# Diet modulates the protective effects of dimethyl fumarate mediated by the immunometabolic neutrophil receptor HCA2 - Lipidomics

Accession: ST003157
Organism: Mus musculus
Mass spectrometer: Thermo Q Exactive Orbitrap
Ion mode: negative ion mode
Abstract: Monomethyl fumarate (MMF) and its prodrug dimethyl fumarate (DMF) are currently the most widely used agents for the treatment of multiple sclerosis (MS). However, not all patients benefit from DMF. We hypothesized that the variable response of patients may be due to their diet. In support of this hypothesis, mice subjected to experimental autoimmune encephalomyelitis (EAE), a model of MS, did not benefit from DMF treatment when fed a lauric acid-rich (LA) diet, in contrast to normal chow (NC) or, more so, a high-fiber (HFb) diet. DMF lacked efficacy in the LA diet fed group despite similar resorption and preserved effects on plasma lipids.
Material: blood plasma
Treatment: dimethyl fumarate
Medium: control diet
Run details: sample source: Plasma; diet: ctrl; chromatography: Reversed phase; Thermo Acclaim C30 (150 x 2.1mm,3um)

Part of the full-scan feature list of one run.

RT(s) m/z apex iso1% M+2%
136 630.303 1.2e5 - -
136 761.507 9.1e4 38 -
136 277.217 7.8e4 - -
136 379.156 5.5e4 - -
136 606.342 5.4e4 - -
136 766.278 4.9e4 - -
139 452.278 2.6e5 32 -
139 311.223 2.1e5 21 -
139 295.227 2.1e5 - -
139 474.262 1.8e5 - -
141 455.316 6.7e5 32 -
141 353.200 3.0e5 - -
145 602.302 2.8e5 - -
145 748.305 2.7e5 - -
145 429.301 2.7e5 - -
148 626.347 4.8e5 - -
150 1058.651 4.5e5 - -
150 276.160 3.5e5 - -
153 293.177 4.6e5 - -
155 1243.635 4.0e5 - -
158 466.293 6.9e5 - -
158 2192.308 6.8e5 - -
161 666.059 6.3e5 - -
161 555.328 5.6e5 - -
161 1382.659 4.3e5 - -
167 571.288 6.8e5 - -
167 344.997 1.6e5 - -
170 492.309 2.7e5 - -
173 405.189 1.4e5 - -
175 305.248 6.7e5 - -
175 1153.660 5.9e5 52 -
175 676.305 5.5e5 - -
175 597.304 3.9e5 - -
175 1221.650 3.6e5 - -
175 1554.993 2.6e5 - -
178 1581.007 4.9e5 - -
178 401.086 3.7e5 - -
178 1240.627 3.0e5 - -
178 744.292 3.0e5 - -
181 1666.968 6.7e5 - -
